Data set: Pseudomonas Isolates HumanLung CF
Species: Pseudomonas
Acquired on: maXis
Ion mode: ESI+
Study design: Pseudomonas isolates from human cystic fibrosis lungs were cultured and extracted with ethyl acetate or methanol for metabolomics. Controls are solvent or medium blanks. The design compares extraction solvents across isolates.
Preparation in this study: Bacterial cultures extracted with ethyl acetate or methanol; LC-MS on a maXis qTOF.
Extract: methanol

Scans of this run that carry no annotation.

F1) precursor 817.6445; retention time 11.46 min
(187.1482,9),(226.9557,11),(228.9570,9),(270.9765,33),(286.1845,17),(287.1884,9),(288.2022,13),(327.2393,10),(386.0169,9),(469.9306,9),(516.8923,9),(577.5224,10),(578.5360,11),(685.4259,10),(732.4946,9),(751.4904,10),(814.5465,13),(815.5148,100)

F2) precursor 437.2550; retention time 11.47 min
(63.0481,62),(92.8628,74),(149.0196,61),(184.8918,80),(195.8783,66),(226.1446,61),(240.2003,79),(265.9659,67),(298.9657,87),(299.0861,67),(299.8367,82),(321.1454,75),(350.1796,67),(367.2142,100),(397.7849,72),(408.1167,70),(435.2345,95),(435.3869,62)

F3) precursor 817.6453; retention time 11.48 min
(135.0030,22),(136.0963,12),(167.1444,12),(208.0350,13),(226.9500,21),(270.9839,12),(310.1771,17),(314.2092,36),(325.1440,11),(401.9442,12),(481.8574,12),(578.5400,11),(685.4333,27),(687.4376,12),(749.4843,13),(815.0453,17),(815.5164,100),(815.6655,18)

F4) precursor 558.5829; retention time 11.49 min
(135.0101,46),(158.9621,39),(228.1720,47),(271.0717,44),(283.2604,41),(286.9019,39),(290.1869,60),(309.2706,43),(333.1758,42),(353.0901,39),(370.1869,43),(445.9750,40),(470.2115,41),(488.6556,40),(505.8246,41),(510.5024,42),(510.5473,100),(556.6944,56)

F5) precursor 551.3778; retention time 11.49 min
(156.0755,5),(166.0891,5),(257.2671,5),(266.1674,5),(298.3459,6),(436.1807,5),(447.7541,5),(462.8158,5),(481.2647,16),(482.2738,5),(508.2228,5),(508.5432,100),(509.5484,30),(510.5486,11),(545.6569,5),(547.7084,5),(548.4677,5),(549.1528,4)

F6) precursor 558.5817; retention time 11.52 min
(149.0572,47),(197.9781,49),(226.9501,74),(267.1192,58),(285.3033,49),(339.9793,55),(353.2208,55),(354.8867,46),(361.1056,48),(362.9264,48),(363.1605,54),(420.8822,70),(509.5385,70),(510.5486,100),(515.1113,55),(525.2485,66),(545.9728,67),(556.2952,55)

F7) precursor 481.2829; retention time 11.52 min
(158.9620,40),(207.1036,54),(218.9180,50),(244.1699,45),(247.2074,47),(272.3277,39),(317.1293,56),(371.3590,43),(375.2377,40),(408.9254,44),(411.7385,56),(417.1985,50),(425.2058,40),(440.9680,41),(441.2020,41),(441.3028,100),(442.3028,37),(462.2936,37)

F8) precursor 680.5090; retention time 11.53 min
(200.9566,8),(226.9461,10),(439.2018,29),(440.2098,9),(495.2653,90),(496.2726,37),(497.2679,9),(551.3284,37),(552.3312,10),(553.3214,7),(607.3910,27),(608.4047,9),(663.4536,100),(664.4514,51),(665.4585,17),(677.4323,7),(677.4814,9),(678.4682,16)

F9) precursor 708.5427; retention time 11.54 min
(383.1419,4),(439.2033,29),(440.2048,8),(495.2656,100),(496.2683,33),(497.2689,4),(551.3290,48),(552.3306,20),(553.3321,3),(607.3902,18),(608.3912,9),(663.4526,88),(664.4562,39),(665.4557,8)

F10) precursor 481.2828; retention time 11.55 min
(52.0213,45),(108.0306,56),(149.0255,54),(183.0552,37),(226.0757,47),(321.8660,48),(337.1565,38),(399.1391,35),(411.0480,54),(429.4457,40),(441.2929,100),(442.2982,36),(464.2673,37),(474.2879,42),(474.3183,43),(479.2643,78)

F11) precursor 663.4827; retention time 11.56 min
(129.9945,7),(221.2200,7),(292.1047,7),(311.2889,8),(383.1386,18),(439.2051,29),(440.2061,18),(441.2170,9),(495.2654,100),(496.2649,37),(497.2708,14),(521.4550,14),(522.4499,9),(551.3327,13),(552.3348,9),(607.3878,19),(608.3890,14),(609.3959,11)

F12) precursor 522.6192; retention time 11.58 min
(135.0030,50),(151.1535,49),(184.8903,40),(252.8701,42),(282.9722,51),(297.9758,44),(320.8888,46),(351.9615,53),(423.4309,46),(437.1739,51),(454.2647,41),(467.2646,50),(495.2657,53),(503.3069,43),(519.2737,49),(519.3282,44),(520.2898,41),(520.8163,100)

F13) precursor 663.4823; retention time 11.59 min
(226.9520,8),(266.7907,8),(307.1101,11),(362.9250,7),(383.1399,24),(439.2022,69),(440.2058,23),(441.2171,7),(495.2675,100),(496.2692,37),(497.2743,12),(521.4473,13),(522.4579,8),(551.3302,18),(552.3307,10),(607.3915,42),(608.3954,24),(609.3941,10)

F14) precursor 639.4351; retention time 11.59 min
(120.9849,59),(158.9610,100),(159.9694,71),(311.1871,59),(362.9261,70),(367.0350,59),(385.3756,59),(429.2850,73),(431.9068,62),(502.4021,59),(507.1672,63),(513.2657,67),(560.3047,58),(569.3253,89),(577.5259,58),(609.4059,70),(625.5801,59),(637.2560,65)

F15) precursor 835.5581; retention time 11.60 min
(50.8952,4),(119.8540,4),(158.9619,10),(172.0925,4),(173.0776,100),(174.0822,10),(176.1425,4),(195.2301,5),(226.9516,20),(314.9785,4),(430.9100,9),(498.8910,7),(507.2972,4),(566.8813,5),(634.8709,7),(685.4370,8),(702.8605,5),(833.5985,10)

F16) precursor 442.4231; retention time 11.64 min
(125.0786,71),(157.0463,76),(170.9601,66),(179.1809,69),(263.1152,97),(264.9774,100),(281.1446,76),(295.2006,79),(307.1049,66),(315.1700,81),(333.1066,71),(344.0894,64),(380.1599,71),(385.2353,69),(398.3330,74),(400.1139,69),(418.6587,69),(424.7382,78)

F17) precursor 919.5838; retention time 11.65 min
(226.9464,9),(252.2157,4),(255.1914,4),(257.0190,5),(257.1002,100),(257.1319,11),(258.1051,23),(258.1473,5),(259.0804,11),(259.1131,7),(260.1642,36),(261.1310,18),(261.1655,9),(265.9823,4),(437.7734,5),(469.3703,4),(686.4401,5),(748.4921,5)

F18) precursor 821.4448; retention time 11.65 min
(158.0985,14),(161.1039,11),(162.1305,14),(226.9515,8),(285.1856,7),(286.1945,13),(288.1950,15),(289.1912,10),(309.9846,8),(577.5204,8),(578.5191,12),(607.3893,8),(685.4362,100),(686.4397,41),(687.4352,9),(817.5339,10),(817.6044,14),(818.6102,8)

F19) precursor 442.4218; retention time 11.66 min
(121.0660,62),(127.0467,53),(134.0961,63),(231.0692,81),(242.9218,63),(271.7305,69),(275.1056,100),(275.1719,70),(276.1133,49),(288.1872,46),(304.9679,58),(309.9812,56),(371.1674,55),(399.2283,56),(418.0565,51),(426.3718,49),(427.3816,62),(440.3458,50)

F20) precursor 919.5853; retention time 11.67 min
(175.0609,4),(226.9499,11),(253.1765,8),(257.0999,100),(257.1627,5),(258.1018,13),(258.1486,9),(259.0800,9),(259.1099,8),(260.1649,30),(261.1284,22),(261.1682,5),(262.1780,4),(685.4374,6),(852.7282,4),(853.7292,7),(916.6118,4),(917.5721,5)

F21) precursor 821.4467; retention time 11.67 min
(160.1106,10),(162.1246,19),(164.1436,13),(226.9516,13),(288.1947,20),(289.1946,13),(463.3937,9),(547.7037,9),(685.3502,9),(685.4356,100),(686.4361,59),(687.4341,16),(733.4580,9),(758.5249,10),(818.6158,11),(819.6121,12),(819.7418,9),(821.4561,16)

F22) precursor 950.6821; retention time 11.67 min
(188.2030,6),(216.9325,6),(217.1112,9),(226.9541,9),(265.9565,5),(286.1795,44),(286.2701,10),(287.0720,7),(287.1093,20),(287.1834,11),(288.1951,100),(288.2915,7),(289.1972,27),(290.2063,8),(362.9379,5),(442.4062,6),(882.7960,6),(947.5967,8)

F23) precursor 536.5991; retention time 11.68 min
(69.9711,19),(102.0911,21),(107.0877,21),(129.9871,20),(191.0880,21),(226.9476,38),(233.1123,21),(251.7893,19),(265.9653,100),(267.9686,22),(283.6991,22),(284.2949,93),(285.3006,38),(336.9251,26),(401.0098,19),(534.3249,20),(534.5621,26),(534.9229,21)

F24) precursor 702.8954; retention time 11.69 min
(158.9666,34),(226.9518,54),(267.1615,8),(362.9258,18),(363.9277,9),(383.1383,11),(430.9111,51),(439.2026,32),(443.0384,8),(495.2654,100),(498.8934,21),(551.3270,46),(563.5065,17),(566.8941,20),(607.3904,19),(634.8880,11),(663.4525,91),(696.3767,9)

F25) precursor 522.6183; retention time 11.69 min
(129.9901,71),(177.1096,52),(185.0419,64),(189.0938,74),(191.0963,57),(226.9473,52),(271.1142,51),(371.2363,53),(388.8520,58),(404.4836,49),(410.2944,49),(437.2407,49),(454.2904,49),(455.4531,52),(485.3141,53),(519.8440,64),(520.3237,100),(520.8393,92)

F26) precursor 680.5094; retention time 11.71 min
(383.1406,9),(439.2029,32),(441.2061,4),(495.2658,79),(496.2701,31),(497.2821,6),(498.2786,3),(551.3286,35),(552.3303,15),(553.3397,4),(607.3895,8),(608.3986,6),(663.4543,100),(664.4562,42),(665.4642,12),(666.4694,3)

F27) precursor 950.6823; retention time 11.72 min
(135.0031,6),(148.1793,6),(173.0765,6),(190.8902,6),(226.9529,30),(270.9808,9),(285.1270,11),(286.1307,7),(286.1814,43),(287.0740,20),(287.1829,16),(288.1957,100),(288.2854,15),(289.1236,7),(289.1985,33),(290.2069,7),(686.4372,8),(948.5977,7)

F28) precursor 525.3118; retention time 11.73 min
(86.8827,17),(150.0939,18),(184.8879,16),(243.2383,19),(309.9919,18),(318.0409,18),(320.8608,18),(322.9812,18),(393.2510,19),(410.2867,17),(455.3172,38),(458.1155,17),(461.2209,17),(493.2760,19),(521.6302,19),(522.5955,100),(523.2799,44),(523.6012,73)

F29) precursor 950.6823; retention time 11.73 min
(226.9520,11),(286.1811,19),(287.0764,6),(287.1819,15),(288.1141,8),(288.1967,100),(288.2914,8),(289.2003,19),(291.1843,8),(294.9392,6),(362.9343,5),(495.2753,5),(610.9354,5),(685.4299,8),(686.4403,7),(814.8873,6),(947.5894,9),(948.5901,8)

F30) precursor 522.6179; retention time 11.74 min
(135.0037,79),(165.0600,77),(177.1129,72),(219.1184,66),(272.3246,66),(298.3404,70),(350.2137,85),(379.3267,74),(389.0054,93),(389.9320,80),(399.8079,98),(455.2498,72),(463.2998,74),(475.6938,69),(483.4099,75),(494.1601,67),(508.5356,69),(519.3415,100)

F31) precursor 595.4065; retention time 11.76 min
(90.9763,54),(200.0804,56),(217.1025,57),(226.9533,63),(232.9784,51),(305.2980,69),(348.0014,52),(375.1914,69),(394.9055,61),(483.2257,52),(510.2819,55),(525.2908,100),(526.2891,54),(542.2831,54),(587.4131,52),(591.4948,55),(592.3759,59),(593.3279,68)

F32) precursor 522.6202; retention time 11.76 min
(235.0175,77),(254.9467,89),(316.2264,89),(368.1949,83),(370.1407,85),(375.4573,74),(382.3276,89),(405.9294,83),(451.8300,98),(453.1674,81),(455.3167,68),(519.3193,96),(519.3511,77),(520.3289,100)

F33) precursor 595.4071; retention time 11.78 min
(120.9915,41),(158.9670,35),(170.0948,36),(200.1254,52),(238.9685,41),(240.2435,43),(243.9456,42),(252.8764,35),(256.9774,55),(271.9796,34),(294.9386,37),(299.0724,42),(525.2872,100),(526.2963,59),(536.5759,39),(547.2842,43),(548.2993,48),(593.3715,75)

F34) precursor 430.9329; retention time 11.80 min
(133.0871,4),(158.9634,19),(169.0585,4),(177.1082,4),(184.8876,4),(226.9510,100),(227.9542,6),(294.9356,4),(297.2208,4),(311.2960,4),(362.9269,7),(389.1422,4),(415.2491,6),(416.2647,4),(428.7246,6),(429.1862,4),(429.2854,11),(429.3202,22)

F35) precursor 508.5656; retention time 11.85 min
(134.9983,44),(171.0666,46),(179.0103,45),(242.8036,44),(256.2620,49),(259.1123,54),(284.2947,60),(363.8553,52),(366.3644,44),(380.8620,64),(382.1288,51),(409.8911,57),(437.2462,69),(438.2657,46),(440.9926,43),(441.2924,100),(450.1437,45),(467.4949,75)

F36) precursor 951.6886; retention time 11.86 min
(75.9207,7),(226.9514,11),(270.9785,6),(285.0937,11),(286.1799,64),(287.0758,7),(287.1817,13),(288.1952,100),(288.2876,14),(289.2012,31),(290.2062,8),(294.9384,10),(362.9225,6),(430.9271,7),(685.4349,9),(947.6217,5),(948.5941,9),(949.6404,7)

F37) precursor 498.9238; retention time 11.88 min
(155.0677,7),(158.9639,18),(226.9525,100),(287.1476,14),(292.9519,8),(294.9357,13),(331.1121,8),(362.9301,10),(367.0769,8),(411.1690,9),(431.9231,7),(433.1976,11),(459.9476,8),(485.3444,8),(496.3243,11),(497.2437,20),(497.2798,12),(497.3147,20)

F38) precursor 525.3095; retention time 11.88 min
(166.0940,12),(298.3536,12),(329.3080,14),(352.8952,12),(409.2147,11),(422.2198,12),(423.1647,12),(453.1627,15),(455.3025,12),(456.2428,13),(457.2846,11),(464.5203,14),(476.5134,12),(522.3143,13),(522.4202,11),(522.5992,100),(523.2834,26),(523.5992,54)

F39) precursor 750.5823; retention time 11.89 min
(247.2149,6),(270.9770,5),(325.8582,5),(439.2110,7),(495.2651,11),(496.2723,8),(551.3233,8),(611.5083,7),(663.4480,16),(664.4534,6),(685.4343,100),(686.4340,35),(687.4376,8),(709.3798,45),(710.3841,8),(711.3838,8),(712.3679,9),(748.4775,6)

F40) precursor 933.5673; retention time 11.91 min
(226.9496,18),(246.9914,8),(265.9646,9),(267.0475,9),(269.1879,11),(270.1819,12),(271.0798,100),(271.1923,17),(272.0806,17),(272.2008,23),(273.0938,33),(273.1639,33),(273.2053,12),(275.1133,21),(305.9796,9),(542.9409,9),(930.4715,10),(931.7404,9)

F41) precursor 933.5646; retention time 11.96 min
(131.8683,10),(226.9498,17),(232.1744,10),(270.1838,25),(270.9734,9),(271.0793,100),(272.1990,35),(273.0948,43),(273.1680,26),(274.0970,14),(274.1797,17),(274.2147,10),(274.2782,10),(275.1787,15),(386.8538,10),(634.8803,10),(805.8336,11),(838.8344,10)

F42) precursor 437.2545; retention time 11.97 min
(172.1143,90),(235.8904,72),(247.0976,78),(281.9388,70),(300.9608,88),(302.2496,86),(352.9475,76),(366.9625,82),(371.1592,80),(373.9473,88),(393.1950,78),(395.9774,86),(413.8602,100),(435.2267,82)

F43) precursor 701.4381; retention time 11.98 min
(129.9877,20),(156.9838,17),(158.9628,68),(226.9505,100),(430.9157,81),(430.9725,22),(432.9367,19),(454.3154,18),(495.2724,21),(498.8999,41),(527.4435,19),(563.5042,24),(567.9031,24),(634.8799,18),(685.4238,21),(698.0046,20),(698.4463,23),(698.9968,21)

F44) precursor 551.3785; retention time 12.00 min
(129.9854,36),(188.0699,37),(216.9645,32),(226.8961,35),(226.9504,55),(243.1323,32),(243.9396,36),(278.1001,37),(311.2888,39),(317.1821,33),(365.0175,34),(459.3290,32),(465.2427,50),(481.2574,100),(482.2731,58),(503.3255,37),(549.2629,41),(549.3683,35)

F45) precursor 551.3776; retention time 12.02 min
(133.0820,40),(158.9625,42),(199.0911,35),(215.0869,45),(298.3506,39),(306.7565,48),(316.0285,46),(441.2941,36),(467.2866,38),(469.9353,36),(475.4419,57),(481.2660,100),(482.2634,91),(501.3018,42),(508.5488,38),(548.3767,39),(548.4210,37),(549.3366,90)

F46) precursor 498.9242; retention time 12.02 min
(73.9249,9),(158.9669,40),(197.9756,10),(226.9510,100),(227.9600,8),(250.1378,10),(288.1974,18),(320.8606,8),(360.9129,9),(362.9251,34),(362.9644,9),(431.9154,10),(456.3061,9),(461.5112,9),(464.2851,10),(468.8017,8),(497.2372,13),(497.3137,8)

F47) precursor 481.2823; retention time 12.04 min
(192.8611,51),(209.0385,48),(215.0850,63),(221.1409,56),(252.2259,64),(266.9932,49),(309.9890,55),(411.2271,58),(421.4491,56),(441.2950,58),(442.3072,100),(443.2935,60),(453.2322,56),(464.4363,70),(478.4905,52),(479.2375,78),(479.2679,81),(479.4513,56)

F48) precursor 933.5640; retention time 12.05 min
(151.9770,6),(178.1204,6),(223.1039,7),(226.9534,7),(235.1646,6),(265.9571,11),(269.2100,8),(270.1848,14),(271.0798,100),(272.0796,22),(272.1601,10),(272.1985,20),(273.0925,9),(273.1674,12),(274.1763,8),(336.9240,8),(686.4388,8),(930.7550,9)

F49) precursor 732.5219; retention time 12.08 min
(60.9802,4),(132.9904,5),(226.9508,8),(439.2123,8),(495.2674,30),(496.2671,7),(551.3269,10),(552.3342,12),(589.5396,5),(663.4537,44),(664.4506,10),(665.4567,5),(686.4398,12),(687.4418,100),(688.4451,44),(689.4437,8),(728.4647,9),(729.4156,6)

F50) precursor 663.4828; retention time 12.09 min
(203.9687,3),(327.0786,5),(356.0757,4),(383.1390,22),(439.2016,65),(440.2078,24),(441.2116,7),(495.2111,5),(495.2656,100),(496.2692,31),(497.2662,5),(551.3301,22),(552.3254,9),(553.3325,4),(607.3901,35),(608.3925,16),(608.7393,3),(610.3948,4)

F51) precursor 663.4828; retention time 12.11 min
(123.1215,4),(307.1063,4),(327.0789,4),(383.1409,25),(384.1418,7),(439.2036,75),(440.2068,24),(441.2021,4),(495.2651,100),(496.2686,45),(497.2739,8),(551.3273,29),(552.3303,5),(553.3237,4),(607.3880,49),(608.3955,17),(609.3920,5),(647.9382,4)

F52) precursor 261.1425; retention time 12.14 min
(126.1625,28),(147.9275,35),(152.0724,32),(154.0860,48),(175.0604,70),(176.0707,28),(188.0748,33),(189.0693,29),(197.9194,49),(206.7545,37),(214.0500,41),(222.2127,38),(227.8325,32),(254.9215,30),(256.7769,28),(259.0743,34),(259.1103,56),(259.1305,100)

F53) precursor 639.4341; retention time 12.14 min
(158.9621,51),(227.2053,51),(227.9767,51),(283.2639,91),(347.1227,48),(362.9229,48),(386.2085,53),(391.1941,62),(402.8570,48),(437.2702,47),(538.2417,58),(553.3180,58),(569.3066,100),(577.3116,49),(616.3172,54),(636.5690,48),(637.5418,65),(637.5935,50)

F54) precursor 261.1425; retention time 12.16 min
(77.9751,60),(94.0825,81),(163.0748,62),(171.9738,83),(175.0623,88),(193.2174,79),(228.1330,66),(229.0776,93),(243.8780,88),(259.0776,83),(259.1112,100)

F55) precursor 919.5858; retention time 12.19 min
(226.9555,4),(255.1353,4),(255.1897,4),(256.8024,4),(257.0997,100),(258.1036,16),(258.1431,4),(258.2801,5),(259.0846,7),(259.1111,8),(259.1505,5),(260.1656,33),(261.0744,5),(261.1304,20),(270.9741,7),(685.4412,4),(851.7241,6),(917.6121,3)

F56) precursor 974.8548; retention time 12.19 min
(158.9596,17),(226.9532,36),(309.1339,66),(310.1322,15),(311.2557,16),(313.1595,18),(313.2068,33),(313.2141,18),(313.2293,23),(314.2124,24),(315.1042,100),(315.2252,57),(316.2263,23),(362.9265,33),(685.4338,27),(702.8793,16),(838.8334,19),(904.7535,15)

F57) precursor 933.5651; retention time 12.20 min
(195.0083,10),(226.9516,22),(265.9652,16),(269.2079,12),(270.1828,38),(271.0788,100),(271.1569,15),(271.1939,19),(272.0765,23),(272.2005,32),(273.0961,15),(273.1674,41),(273.2183,13),(274.1400,11),(275.1059,13),(311.2858,11),(470.1684,10),(685.4367,23)

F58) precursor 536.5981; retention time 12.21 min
(129.9848,21),(198.1238,24),(226.9507,25),(265.9634,100),(273.1263,22),(282.2702,21),(283.3107,20),(284.2944,84),(284.3219,31),(392.3795,21),(401.9403,53),(419.1355,25),(467.7040,23),(469.9316,25),(474.9476,21),(533.3094,25),(533.3660,32),(534.5524,27)

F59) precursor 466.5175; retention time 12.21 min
(98.1059,33),(129.9902,39),(226.9529,45),(242.2494,68),(256.2670,30),(265.9607,70),(270.2797,71),(277.0697,33),(317.2926,32),(354.3662,31),(355.8058,31),(393.2115,30),(407.0649,43),(458.2048,42),(463.2823,100),(463.7777,91),(464.1909,32),(464.2991,41)

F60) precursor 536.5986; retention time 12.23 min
(123.1149,24),(129.9991,25),(226.9493,40),(240.0986,23),(265.0550,32),(265.9608,50),(266.9583,27),(284.2953,100),(354.3732,27),(360.1684,36),(389.1814,23),(401.9316,23),(436.4712,26),(458.9626,25),(500.2951,23),(507.2973,23),(534.3500,28),(534.5271,28)
